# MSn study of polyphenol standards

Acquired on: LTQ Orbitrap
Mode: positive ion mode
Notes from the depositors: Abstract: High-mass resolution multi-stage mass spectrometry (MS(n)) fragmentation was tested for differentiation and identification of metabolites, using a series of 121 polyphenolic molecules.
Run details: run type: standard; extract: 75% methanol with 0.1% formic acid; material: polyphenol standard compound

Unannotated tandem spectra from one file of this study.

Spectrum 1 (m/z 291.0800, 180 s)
30-100%: 147.042 | 5-30%: 72.877,81.032,82.051,86.929,103.043,104.078,108.852,152.129,165.053,175.008,194.821,198.896,202.219

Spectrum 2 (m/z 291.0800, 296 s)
30-100%: 147.042 | 5-30%: 71.016,75.057,84.925,91.026,107.986,198.796,198.902,200.120,218.847,220.018,245.875,248.804

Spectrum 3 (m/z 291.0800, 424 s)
30-100%: 147.042 | 5-30%: 79.973,83.878,89.943,101.913,109.027,115.132,133.904,137.104,160.050,178.227,194.991,198.910,209.846,243.830,282.271

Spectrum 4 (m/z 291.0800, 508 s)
30-100%: 147.042 | 5-30%: 114.931,123.054,165.054,198.916,221.771,228.955,262.241

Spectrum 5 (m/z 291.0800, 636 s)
30-100%: 147.042 | 5-30%: 81.033,86.941,109.879,126.968,128.119,130.864,135.092,152.905,158.868,168.797,174.804,215.141,235.763,264.118

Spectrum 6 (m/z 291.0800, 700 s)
30-100%: 147.042 | 5-30%: 70.020,81.033,83.868,93.997,102.123,110.103,161.872,165.053,174.999,176.876,197.999,198.924,203.206,215.770,234.780,242.143,259.250,263.979,268.788 | 0-5%: 102.849
